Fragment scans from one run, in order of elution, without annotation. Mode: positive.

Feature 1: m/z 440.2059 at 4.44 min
97.0315: 4, 119.0529: 11, 147.0486: 100, 309.1063: 14

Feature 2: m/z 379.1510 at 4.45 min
53.0404: 3, 55.0563: 4, 67.0564: 10, 72.0830: 18, 79.0566: 4, 81.0360: 8, 81.0722: 5, 86.0991: 18,
95.0520: 16, 97.0679: 23, 107.0526: 4, 120.0845: 18, 121.0884: 4, 123.0482: 14, 125.0637: 6, 127.0794: 100,
135.0486: 4, 140.0511: 5, 149.0644: 12, 151.0438: 40, 153.0593: 6, 155.0750: 27, 167.0759: 8, 178.0683: 8,
183.0710: 77, 184.0790: 4, 185.1706: 4, 195.0720: 6

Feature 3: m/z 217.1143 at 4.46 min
55.0562: 41, 59.0512: 3, 67.0564: 4, 83.0518: 53, 85.0675: 5, 87.0466: 3, 89.0263: 3, 89.0625: 19,
97.0678: 4, 99.0472: 6, 101.0626: 23, 111.0476: 100, 113.0634: 9, 127.0791: 10, 129.0587: 18, 155.0751: 97,
173.0863: 95, 199.1026: 9, 199.1544: 5, 202.1293: 3, 206.1464: 3, 217.1137: 88

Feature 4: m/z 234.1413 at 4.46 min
55.0562: 10, 83.0517: 15, 89.0624: 7, 101.0628: 10, 111.0474: 37, 129.0587: 4, 155.0751: 41, 173.0862: 42,
199.1030: 9, 217.1139: 100

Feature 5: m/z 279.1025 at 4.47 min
57.0719: 3, 97.0680: 2, 121.0323: 3, 149.0280: 62, 173.0573: 5, 201.0529: 30, 219.0637: 39, 279.1019: 100

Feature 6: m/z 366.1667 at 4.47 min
55.0199: 3, 59.0512: 4, 91.0573: 3, 93.0726: 4, 97.0678: 4, 103.0574: 3, 121.0685: 32, 123.0479: 100,
131.0744: 4, 137.0639: 16, 149.0645: 63, 165.0594: 5, 167.0755: 15, 181.0548: 9, 206.8552: 3, 313.1171: 5,
331.1258: 5

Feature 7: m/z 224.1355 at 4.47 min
58.0671: 13, 60.0828: 7, 79.0567: 24, 91.0571: 19, 93.0728: 73, 95.0521: 4, 103.0575: 3, 105.0480: 3,
113.9673: 6, 119.0529: 9, 121.0685: 26, 141.9628: 4, 155.9793: 3, 159.9742: 3, 165.0598: 37, 200.9787: 3,
224.1350: 100

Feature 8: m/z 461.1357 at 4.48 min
71.0514: 23, 72.0832: 9, 85.0310: 26, 112.0513: 5, 115.0577: 6, 117.0736: 96, 118.0769: 22, 128.1187: 6,
165.0598: 7, 218.0135: 6, 461.1349: 100

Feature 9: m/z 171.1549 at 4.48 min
55.0562: 33, 69.0720: 13, 71.9315: 7, 72.0467: 100, 79.0564: 5, 83.0881: 35, 89.0737: 99, 89.9427: 6,
91.0572: 4, 93.0728: 16, 107.0888: 9, 111.0842: 37, 125.1000: 26, 130.9706: 11, 136.9754: 3, 148.9818: 27,
153.0955: 10, 171.1544: 97

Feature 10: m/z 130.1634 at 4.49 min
57.0718: 8, 70.0671: 2, 71.9313: 2, 72.9396: 2, 74.0259: 12, 74.0987: 9, 78.0012: 3, 84.0469: 4,
84.0834: 4, 85.0672: 2, 87.0068: 17, 88.1148: 50, 89.9425: 3, 103.0573: 3, 107.9541: 2, 113.9676: 3,
123.1071: 2, 130.1631: 100

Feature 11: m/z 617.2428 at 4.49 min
72.0832: 5, 86.0990: 9, 93.0362: 7, 107.0522: 6, 110.0399: 7, 111.0476: 10, 125.0637: 8, 137.0645: 6,
151.0438: 31, 151.0547: 8, 153.0596: 25, 161.0649: 10, 167.0753: 9, 239.0776: 13, 240.0839: 5, 252.0859: 5,
253.0936: 17, 267.1094: 10, 283.1038: 10, 295.1057: 9, 313.1163: 16, 323.1004: 7, 327.1305: 6, 341.1127: 26,
343.1285: 12, 355.1289: 13, 373.1396: 100, 385.1385: 11

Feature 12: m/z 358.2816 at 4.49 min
69.0722: 4, 86.0991: 100, 199.1869: 23, 227.1831: 16, 245.1936: 6

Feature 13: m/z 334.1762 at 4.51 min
79.0565: 6, 81.0718: 6, 95.0884: 4, 96.0599: 4, 97.0678: 15, 99.0471: 10, 101.0628: 10, 105.0343: 5,
107.0526: 48, 109.0686: 8, 111.0844: 7, 115.0798: 6, 119.0517: 5, 123.0477: 4, 123.0842: 15, 133.0688: 56,
137.0640: 5, 145.0690: 21, 179.0761: 5, 187.0809: 16, 205.0920: 19, 208.0861: 5, 263.1138: 10, 281.1254: 100

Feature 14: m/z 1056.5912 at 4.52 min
70.0673: 100, 72.0830: 22, 84.0469: 7, 86.0991: 22, 102.0581: 11, 127.0905: 28, 141.1067: 4, 155.0863: 61,
186.1295: 7, 187.0771: 5, 197.1345: 6, 256.1368: 9, 284.1327: 44, 300.1646: 3, 369.2245: 5, 397.2201: 8,
496.2922: 3, 843.4708: 9

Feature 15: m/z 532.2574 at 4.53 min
69.0358: 10, 85.0310: 7, 87.0468: 4, 95.0520: 4, 97.0314: 23, 105.0368: 100, 115.0427: 5, 121.0683: 3,
123.0478: 13, 127.0428: 8, 133.0539: 3, 137.0636: 3, 145.0538: 8, 149.0640: 4, 249.0837: 8, 267.0943: 60

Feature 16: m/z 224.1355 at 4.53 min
53.0406: 3, 58.0671: 12, 60.0829: 8, 79.0567: 25, 91.0571: 19, 93.0728: 74, 95.0520: 6, 103.0573: 3,
105.0478: 4, 113.9671: 4, 119.0531: 8, 121.0686: 23, 141.9626: 3, 155.9793: 5, 159.9737: 3, 165.0598: 41,
224.1350: 100

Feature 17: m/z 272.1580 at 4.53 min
81.0725: 6, 101.0627: 3, 109.0681: 10, 111.0476: 100, 121.1050: 14, 123.1208: 10, 139.1163: 13, 145.1053: 3,
149.1009: 5, 167.1119: 44, 173.1015: 5, 191.1127: 5, 209.1237: 15, 219.1083: 6, 237.1192: 8, 255.1307: 43,
272.1613: 3

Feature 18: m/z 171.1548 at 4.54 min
55.0563: 31, 69.0720: 6, 71.9317: 4, 72.0467: 94, 83.0881: 35, 85.0680: 3, 89.0737: 86, 89.9428: 16,
91.9213: 3, 93.0727: 8, 107.0889: 6, 107.9538: 8, 111.0478: 6, 111.0840: 27, 125.1000: 21, 130.9707: 14,
148.9819: 22, 153.0955: 4, 171.1546: 100

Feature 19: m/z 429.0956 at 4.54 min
83.9219: 6, 86.0990: 23, 86.9027: 6, 107.0525: 85, 113.0267: 38, 125.0268: 11, 129.0229: 12, 141.0227: 100,
149.0280: 11, 153.0227: 46, 165.0233: 36, 215.0768: 15, 234.7929: 6, 242.0640: 29, 243.0728: 9, 255.0723: 10,
267.0595: 7, 271.0685: 48, 277.0434: 10, 289.0808: 13, 293.0384: 24, 301.0806: 8, 302.8433: 7, 330.6957: 7,
383.0871: 24, 406.0324: 6, 411.0814: 33, 429.0947: 90

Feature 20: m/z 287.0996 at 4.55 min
55.0563: 4, 62.0842: 3, 87.0072: 4, 88.9925: 4, 91.0568: 8, 93.0728: 5, 107.0524: 5, 111.0841: 5,
111.1204: 5, 119.0527: 20, 140.0895: 4, 147.0487: 44, 167.0392: 100, 213.7838: 5, 287.0996: 92

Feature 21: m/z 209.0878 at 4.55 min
53.0405: 8, 55.0197: 15, 65.0407: 9, 78.0488: 12, 79.0568: 11, 85.0310: 8, 89.0414: 7, 91.0571: 44,
93.0362: 27, 93.0729: 16, 95.0521: 20, 97.0678: 11, 103.0573: 14, 106.0446: 94, 107.0891: 8, 109.0685: 17,
121.0685: 100, 125.0636: 20, 133.1052: 13, 134.0403: 13, 135.0845: 8, 137.0639: 14, 137.1004: 10, 149.0644: 98,
153.0958: 22, 177.0597: 34, 181.0914: 20, 209.0876: 15

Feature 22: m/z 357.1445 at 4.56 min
55.0199: 15, 81.0724: 8, 89.0624: 7, 91.0570: 10, 95.0526: 7, 103.0575: 10, 111.0476: 8, 119.0533: 8,
122.0405: 12, 131.0538: 9, 133.0897: 7, 137.0640: 100, 147.0483: 11, 151.0441: 7, 151.0800: 7, 161.0647: 8,
162.0712: 7, 175.0805: 16, 203.0765: 30, 215.0774: 9, 219.0863: 6, 234.0746: 9, 267.1095: 6, 277.0945: 10,
307.1056: 9, 309.1215: 10, 327.1331: 14, 357.1421: 35

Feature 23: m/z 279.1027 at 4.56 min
57.0718: 4, 97.0679: 2, 121.0319: 3, 149.0280: 66, 173.0565: 5, 201.0528: 29, 219.0637: 40, 279.1019: 100

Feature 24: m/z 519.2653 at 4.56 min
94.0682: 4, 107.0524: 18, 120.0843: 10, 123.0478: 15, 134.1003: 3, 137.0640: 18, 138.0671: 5, 138.0957: 22,
154.0911: 7, 179.0992: 6, 270.1207: 3, 272.1364: 32, 288.1317: 100, 382.1756: 27, 519.2644: 7

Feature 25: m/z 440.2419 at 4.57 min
91.0571: 4, 103.0573: 4, 105.0732: 5, 107.0524: 7, 119.0531: 16, 123.0480: 12, 131.0532: 4, 133.0693: 4,
137.0642: 6, 147.0486: 100, 151.0804: 4, 161.0648: 5, 163.0806: 11, 165.0592: 3, 167.0755: 96, 177.0973: 3,
181.0914: 5, 187.0821: 4, 193.0923: 14, 233.1244: 4, 309.1064: 7, 355.1659: 9, 387.1928: 6, 405.2037: 10

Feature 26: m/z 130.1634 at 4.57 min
57.0718: 8, 70.0673: 3, 71.9315: 3, 74.0259: 11, 74.0988: 9, 78.0012: 2, 84.0469: 3, 84.0834: 6,
85.0673: 4, 86.0989: 2, 87.0068: 15, 88.1147: 47, 89.9429: 3, 102.0948: 3, 113.9679: 3, 130.1631: 100

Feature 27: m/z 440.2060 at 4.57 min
79.0567: 3, 91.0569: 6, 103.0573: 5, 105.0731: 5, 107.0524: 8, 119.0530: 12, 123.0480: 10, 124.0563: 3,
131.0535: 8, 133.0689: 6, 137.0641: 4, 147.0487: 91, 161.0647: 5, 163.0804: 12, 167.0755: 100, 177.0972: 3,
181.0920: 4, 193.0917: 16, 309.1053: 7, 355.1658: 10, 387.1928: 5, 405.2031: 8

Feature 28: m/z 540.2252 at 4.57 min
69.0356: 3, 79.0567: 4, 97.0316: 7, 105.0368: 36, 107.0525: 100, 137.0641: 6, 267.0943: 17

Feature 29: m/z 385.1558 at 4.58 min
96.0837: 4, 120.0846: 6, 124.0796: 24, 138.0958: 7, 180.1075: 100, 303.1794: 41

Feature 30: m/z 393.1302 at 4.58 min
65.0406: 5, 71.0151: 8, 79.0568: 4, 86.0992: 5, 93.0365: 7, 93.0729: 4, 95.0521: 5, 107.0525: 6,
123.0477: 4, 125.0636: 7, 135.0484: 8, 137.0643: 6, 141.0589: 6, 146.0412: 4, 147.0496: 5, 149.0641: 4,
150.0723: 6, 151.0437: 100, 153.0596: 7, 154.0299: 4, 165.0597: 4, 167.0751: 8, 177.0598: 5, 178.0679: 24,
195.0715: 13, 196.0793: 22, 197.0508: 27, 241.0771: 6

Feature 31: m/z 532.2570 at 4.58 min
69.0356: 9, 81.0359: 3, 85.0311: 8, 97.0314: 20, 105.0368: 100, 115.0426: 3, 123.0479: 8, 127.0431: 7,
145.0542: 7, 249.0834: 6, 267.0944: 67

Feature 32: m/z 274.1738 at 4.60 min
69.0355: 6, 81.0725: 9, 93.0728: 9, 95.0888: 10, 101.0630: 56, 107.0890: 11, 109.0682: 23, 111.0475: 56,
111.0839: 53, 113.0632: 79, 119.0893: 10, 123.1207: 13, 133.1057: 8, 137.0997: 6, 147.1215: 19, 151.1166: 30,
169.0904: 7, 169.1278: 15, 175.1179: 27, 183.1073: 8, 183.1437: 8, 193.1286: 59, 203.1126: 13, 211.1394: 41,
221.1245: 46, 239.1349: 100, 257.1461: 60, 274.1742: 13

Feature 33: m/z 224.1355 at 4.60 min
58.0672: 14, 59.0512: 7, 60.0828: 9, 73.0669: 7, 79.0567: 23, 91.0570: 16, 93.0728: 69, 95.0521: 4,
103.0572: 3, 113.9671: 5, 119.0528: 7, 121.0686: 23, 141.9632: 4, 155.9802: 4, 159.9743: 5, 165.0599: 35,
200.9794: 4, 224.1350: 100

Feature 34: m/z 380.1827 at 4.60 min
93.0728: 3, 121.0686: 40, 123.0479: 100, 137.0640: 5, 149.0644: 56, 167.0755: 10

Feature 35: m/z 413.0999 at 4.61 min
71.0149: 6, 97.0315: 52, 107.0525: 57, 113.0269: 13, 121.0319: 4, 125.0273: 100, 127.0426: 5, 139.0434: 8,
149.0278: 16, 153.0230: 37, 165.0236: 31, 167.0391: 5, 179.0388: 5, 183.0343: 8, 195.0348: 4, 215.0767: 17,
242.0642: 11, 243.0724: 15, 251.0628: 4, 271.0685: 47, 275.0282: 3, 277.0427: 25, 283.0684: 4, 289.0792: 18,
301.0804: 11, 367.0938: 9, 395.0884: 23, 413.0990: 95

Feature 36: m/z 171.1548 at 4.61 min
55.0562: 27, 72.0466: 100, 79.0570: 3, 83.0882: 32, 89.0737: 82, 89.9428: 8, 93.0727: 8, 107.0888: 4,
107.9540: 6, 111.0477: 4, 111.0841: 23, 125.1001: 12, 130.9705: 12, 148.9821: 20, 153.0952: 5, 171.1545: 86

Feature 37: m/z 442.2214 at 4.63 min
97.0315: 4, 119.0529: 11, 147.0486: 100, 309.1062: 18

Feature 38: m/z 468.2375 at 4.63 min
69.0355: 3, 80.0282: 4, 91.0571: 5, 97.0317: 5, 119.0527: 9, 123.0483: 5, 147.0486: 100, 165.0594: 5,
179.0760: 10, 188.9702: 4, 225.0818: 22, 309.1074: 27, 344.1844: 7, 361.2331: 4, 405.9230: 4, 422.0612: 4

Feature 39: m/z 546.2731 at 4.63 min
57.0355: 12, 69.0357: 6, 70.0673: 5, 71.0514: 69, 75.0466: 4, 81.0723: 7, 83.0515: 7, 85.0310: 100,
91.9144: 3, 97.0314: 21, 99.0836: 3, 105.0368: 89, 107.0521: 4, 109.0323: 4, 111.0476: 7, 123.0478: 12,
127.0426: 7, 129.0587: 29, 137.0642: 7, 145.0539: 6, 147.0699: 31, 227.1352: 6, 231.2698: 3, 249.0835: 9,
263.1563: 10, 267.0943: 64, 358.8610: 3, 503.4932: 4

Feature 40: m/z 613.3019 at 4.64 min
70.0673: 11, 81.0724: 9, 97.0878: 6, 107.0890: 8, 108.0148: 6, 119.0887: 8, 126.0260: 53, 129.8363: 7,
133.1057: 8, 157.1061: 14, 159.1220: 15, 169.1048: 6, 185.1378: 10, 199.1543: 6, 208.0699: 9, 209.1388: 27,
211.1544: 9, 213.1698: 13, 227.1496: 8, 227.1864: 9, 319.2501: 18, 319.7877: 7, 337.2618: 24, 355.9896: 7,
462.2807: 100, 480.2937: 45, 498.3042: 44, 516.3154: 10

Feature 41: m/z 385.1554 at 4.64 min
120.0842: 6, 121.0926: 3, 124.0797: 28, 138.0960: 6, 180.1076: 100, 303.1797: 33

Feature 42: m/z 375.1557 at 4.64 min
55.0198: 10, 79.0565: 10, 91.0571: 62, 95.0519: 8, 105.0367: 22, 105.0730: 9, 107.0526: 11, 109.0683: 20,
119.0528: 100, 123.0478: 8, 123.0841: 11, 124.0559: 8, 135.0484: 9, 137.0640: 36, 147.0485: 30, 149.0646: 8,
151.0438: 77, 151.0803: 61, 153.0593: 12, 161.0649: 14, 167.0751: 8, 178.0683: 24, 179.0756: 50, 180.0839: 7,
187.0806: 7, 195.0714: 10, 196.0789: 15, 375.1567: 6

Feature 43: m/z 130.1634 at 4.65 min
57.0719: 10, 74.0260: 17, 74.0987: 8, 78.0012: 3, 84.0470: 2, 84.0835: 4, 85.0673: 3, 86.0087: 2,
87.0068: 11, 88.1148: 46, 89.9429: 3, 96.0126: 2, 103.0577: 3, 113.9678: 3, 130.1632: 100

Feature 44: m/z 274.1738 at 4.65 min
81.0725: 6, 85.0675: 6, 95.0885: 6, 101.0629: 55, 107.0890: 9, 109.0682: 13, 109.1044: 10, 111.0477: 43,
111.0839: 59, 113.0633: 88, 119.0891: 11, 123.0844: 6, 123.1205: 16, 135.0846: 6, 137.1010: 7, 147.1213: 21,
151.1167: 27, 165.1327: 10, 169.1277: 20, 175.1173: 24, 183.1055: 5, 193.1283: 60, 203.1132: 10, 211.1396: 34,
221.1240: 46, 239.1349: 100, 257.1462: 53, 274.1727: 20

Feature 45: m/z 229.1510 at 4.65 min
55.0199: 7, 55.0562: 6, 67.0564: 27, 69.0720: 9, 79.0566: 10, 81.0724: 50, 83.0517: 6, 83.0880: 5,
91.0571: 18, 93.0727: 9, 95.0884: 9, 97.0678: 12, 105.0732: 27, 107.0890: 10, 109.0682: 9, 109.1046: 12,
119.0893: 25, 121.1050: 11, 123.1206: 19, 129.0736: 6, 133.1056: 8, 147.1214: 69, 157.1061: 16, 165.1326: 28,
175.1171: 16, 193.1281: 10, 211.1393: 5, 229.1505: 100

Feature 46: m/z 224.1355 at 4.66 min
53.0404: 3, 58.0672: 13, 59.0512: 7, 60.0830: 8, 71.0513: 6, 73.0670: 39, 79.0566: 21, 91.0570: 15,
93.0728: 69, 95.0519: 4, 99.0470: 3, 105.0480: 2, 113.9671: 4, 117.0948: 2, 119.0528: 6, 121.0686: 24,
126.0258: 10, 131.1110: 8, 141.9632: 2, 155.9790: 2, 159.9741: 4, 165.0598: 36, 207.1648: 3, 224.1349: 100

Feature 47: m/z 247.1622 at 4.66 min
55.0198: 4, 55.0562: 4, 67.0564: 17, 69.0721: 7, 79.0567: 7, 81.0724: 31, 91.0570: 11, 93.0727: 8,
95.0520: 4, 97.0678: 9, 105.0731: 13, 107.0888: 7, 109.0684: 4, 109.1046: 7, 119.0893: 15, 121.1054: 9,
123.1205: 13, 129.0737: 5, 131.0900: 4, 133.1053: 6, 147.1213: 49, 157.1062: 12, 165.1324: 21, 173.1228: 4,
175.1173: 13, 193.1284: 11, 211.1390: 4, 229.1504: 100

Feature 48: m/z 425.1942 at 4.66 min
91.0569: 5, 97.0313: 3, 119.0528: 15, 147.0486: 100, 309.1055: 10

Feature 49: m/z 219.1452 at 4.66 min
55.0562: 4, 107.0527: 6, 121.0683: 17, 131.0894: 4, 135.0481: 13, 135.0846: 3, 149.0643: 13, 149.1011: 9,
163.0803: 17, 164.0884: 33, 177.0965: 100, 191.1125: 7, 203.1500: 3, 219.1447: 69

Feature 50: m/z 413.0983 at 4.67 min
97.0315: 51, 105.0367: 7, 107.0526: 55, 113.0267: 13, 125.0272: 100, 139.0435: 8, 147.0483: 11, 149.0277: 13,
153.0230: 38, 165.0237: 41, 167.0407: 7, 183.0343: 10, 191.0398: 15, 195.0343: 8, 205.0207: 6, 215.0765: 19,
242.0636: 8, 243.0729: 11, 247.0316: 11, 271.0684: 31, 275.0269: 21, 277.0426: 26, 289.0794: 14, 293.0378: 13,
301.0797: 15, 367.0890: 7, 395.0879: 19, 413.0990: 99

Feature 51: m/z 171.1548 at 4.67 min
55.0562: 33, 69.0356: 3, 69.0720: 7, 72.0466: 100, 79.0570: 3, 83.0881: 32, 89.0737: 92, 89.9428: 14,
93.0727: 7, 100.1152: 4, 107.0888: 6, 107.9539: 6, 111.0840: 22, 125.1002: 8, 130.9706: 9, 148.9816: 15,
153.0953: 4, 171.1545: 93

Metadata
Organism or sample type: Mus musculus
Instrument: Q Exactive
Project: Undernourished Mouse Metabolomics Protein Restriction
